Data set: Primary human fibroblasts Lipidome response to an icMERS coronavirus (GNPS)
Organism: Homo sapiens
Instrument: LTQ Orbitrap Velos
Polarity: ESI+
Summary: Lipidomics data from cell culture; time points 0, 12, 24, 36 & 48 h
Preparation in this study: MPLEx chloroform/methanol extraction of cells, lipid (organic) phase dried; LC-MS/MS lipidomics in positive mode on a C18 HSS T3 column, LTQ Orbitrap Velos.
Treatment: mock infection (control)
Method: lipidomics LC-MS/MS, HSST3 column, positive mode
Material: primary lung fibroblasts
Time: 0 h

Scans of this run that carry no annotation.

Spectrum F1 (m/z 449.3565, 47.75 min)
M/Z: 85.0494,99.0750,141.0817,142.0913,143.0907,289.2520,290.1873,291.1587,307.2260,308.2134,309.2061,389.4013,413.4756,431.4542
intensity: 9,9,50,35,8,25,36,43,12,30,37,10,10,100

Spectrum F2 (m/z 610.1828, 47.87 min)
M/Z: 149.0443,167.0549,184.0727,221.0834,239.0939,266.9983,281.0502,285.0087,299.0608,344.9753,355.0686,400.9834,415.0352,418.9937
intensity: 16,5,3,25,16,3,12,27,21,5,100,10,10,8

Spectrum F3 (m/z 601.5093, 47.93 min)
M/Z: 269.3167,270.2936,271.3413,313.3227,314.3004,315.3156,470.4774,527.5375,541.2795,543.5573,545.2506,583.5485,584.4168,592.8329
intensity: 6,8,5,61,100,66,6,5,5,6,12,48,17,4

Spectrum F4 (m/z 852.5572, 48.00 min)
M/Z: 184.0378,287.0551,667.6543,765.5284,766.5736,793.1636,834.6794,835.8634
intensity: 4,3,4,100,9,6,11,4

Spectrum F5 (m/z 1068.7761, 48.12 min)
M/Z: 99.0437,111.0437,133.0854,155.0695,227.1994,255.2308,283.2621
intensity: 3,3,2,3,97,76,100

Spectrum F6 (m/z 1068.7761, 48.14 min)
M/Z: 227.1497,255.2122,283.2043,283.8048,309.2479,387.4089,415.4022,1050.7246,1051.8187
intensity: 32,45,100,4,2,2,2,2,23

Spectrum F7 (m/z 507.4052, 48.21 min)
M/Z: 224.9692,253.0896,329.4054,407.4307,447.4650,448.4392,449.4129,451.4194,471.5458,475.5359,488.9748,489.5931,490.4617,498.7057
intensity: 4,5,5,3,9,13,5,6,7,4,5,100,7,5

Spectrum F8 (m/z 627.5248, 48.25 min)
M/Z: 203.1969,204.1908,269.2968,270.2848,271.2915,314.3544,315.1920,339.3058,340.3312,341.3058,344.3307,571.5692,609.5428
intensity: 3,2,3,5,4,76,2,46,100,62,3,2,6

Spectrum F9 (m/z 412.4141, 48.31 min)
M/Z: 123.1483,139.1631,167.1764,301.1714,356.3966,359.4249,370.4074,377.4339,378.3531,395.4544
intensity: 8,2,11,9,6,14,3,100,3,50

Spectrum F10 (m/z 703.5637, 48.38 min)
M/Z: 184.0385,185.0231,186.0356,684.6752,685.6360
intensity: 100,27,9,5,18

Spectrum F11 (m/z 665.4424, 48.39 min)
M/Z: 146.9810,184.0725,185.0762,419.3977,495.2641,496.2665,497.2712,533.4658,540.4724,541.4756,551.3258,552.3315,553.3359,607.3885
intensity: 32,24,7,16,20,10,12,7,51,100,49,6,11,25

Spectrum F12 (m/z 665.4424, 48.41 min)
M/Z: 419.4145,540.5767,541.5435,553.5085,589.6788,605.6099,607.5017,608.5847,609.4602,629.5777,630.6392,646.8874,647.7957,648.7357
intensity: 8,82,100,10,6,11,49,15,54,7,10,13,36,11

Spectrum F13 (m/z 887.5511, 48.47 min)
M/Z: 283.3329,339.1826,340.2711,441.3861,469.4939,625.6627,626.6782,627.6763,628.6403,645.7260,802.7249,827.6980,855.7629,869.7762
intensity: 3,3,2,3,3,19,30,100,3,2,3,3,11,12

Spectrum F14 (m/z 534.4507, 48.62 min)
M/Z: 322.3658,324.3210,406.4642,446.9060,474.5198,475.5659,479.4392,499.3195,504.6522,515.5834,516.5605,517.4595,519.2213,525.6734
intensity: 3,6,4,4,9,4,12,5,5,4,100,24,4,4

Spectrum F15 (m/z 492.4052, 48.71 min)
M/Z: 447.3568,474.5058,475.5008
intensity: 100,11,2

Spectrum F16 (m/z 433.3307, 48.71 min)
M/Z: 95.0852,97.1007,98.9839,109.1009,123.1166,137.1318,149.0227,149.0591,207.1006,208.9521,210.9491,320.9184,405.2984,433.3263
intensity: 3,3,100,5,5,3,3,11,8,15,23,3,4,4

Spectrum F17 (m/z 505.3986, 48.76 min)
M/Z: 177.1660,189.1239,281.0944,365.3774,375.3683,423.7211,431.4103,433.3661,445.5219,449.4694,461.3412,487.4892,488.4898,497.6822
intensity: 5,4,6,5,4,4,20,8,16,7,5,100,4,4

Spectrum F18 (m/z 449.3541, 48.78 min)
M/Z: 85.0978,99.1061,123.1419,141.0934,142.1418,151.0894,289.0887,290.1977,291.2009,308.3113,309.2471,391.4605,430.5194,431.4873
intensity: 10,12,5,54,43,5,34,100,72,18,18,16,5,62

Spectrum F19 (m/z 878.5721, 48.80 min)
M/Z: 287.1005,623.6553,693.6018,791.5553,792.4543,802.9580,819.8173,820.7301,835.7078,842.6656,846.8027,848.3088,860.9020,861.8650
intensity: 14,10,9,100,9,11,15,12,9,11,19,19,61,22

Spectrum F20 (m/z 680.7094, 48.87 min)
M/Z: 184.0727,185.0763,186.0770,340.3560,341.3593
intensity: 100,29,14,4,4

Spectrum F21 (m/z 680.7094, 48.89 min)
M/Z: 184.0452,185.0129,186.1385,340.4106,341.3867,342.2162,662.6331
intensity: 17,6,3,100,98,3,3

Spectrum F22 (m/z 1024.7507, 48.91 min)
M/Z: 99.0439,111.0438,133.0855,155.0698,227.1996,255.2310,283.2623,309.2775
intensity: 2,3,2,2,98,63,100,3

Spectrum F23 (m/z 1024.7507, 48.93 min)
M/Z: 227.1895,255.2333,283.2668,284.0750,309.3562,487.4751,515.5471,587.6462,1006.8206,1007.8649
intensity: 40,38,100,2,2,2,2,3,4,21

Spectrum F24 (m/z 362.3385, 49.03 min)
M/Z: 95.0849,109.1010,123.1166,124.1200,137.1320,362.3378
intensity: 1,1,1,1,1,100

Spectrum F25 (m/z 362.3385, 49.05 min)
M/Z: 96.9625,151.1608,157.1040,231.1646,235.2651,260.2093,287.3463,302.2343,306.1728,317.6865,320.2821,327.0509,344.4081,345.2804
intensity: 14,21,14,17,18,14,16,12,26,12,13,31,98,100

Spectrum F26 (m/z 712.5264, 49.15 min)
M/Z: 184.0199,571.5491,580.7438,652.5607,653.5227,667.6401,694.6558,695.4508
intensity: 100,4,2,11,10,3,5,6

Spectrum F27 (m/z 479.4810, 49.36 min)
M/Z: 109.0814,111.1147,123.1186,125.0951,137.1134,139.1366,151.1203,165.1609,179.1847,193.2245,443.5305,449.5340,461.5357,479.4828
intensity: 32,26,34,31,27,21,59,33,29,45,69,23,100,63

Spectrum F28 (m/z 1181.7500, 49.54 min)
M/Z: 549.6395,777.6869,813.6610,897.5690,995.8966,1005.9974,1095.0073,1096.8284,1097.8719,1143.8940,1146.0184,1151.9229,1163.9055,1173.0438
intensity: 60,60,43,44,77,56,68,44,69,100,66,88,85,59

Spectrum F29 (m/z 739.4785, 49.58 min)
M/Z: 184.0322,184.9783,227.1669,228.1884,229.2425,255.2168,256.2225,257.2360,556.5972,663.6593,679.6056,680.5533,681.4672,721.6691
intensity: 78,11,16,16,5,16,19,8,7,4,10,100,5,15

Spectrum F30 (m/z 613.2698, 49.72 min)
M/Z: 239.2116,327.3052,339.9943,355.0299,356.0902,357.0845,358.0882,594.7783,596.1934
intensity: 29,21,19,2,6,5,6,5,100
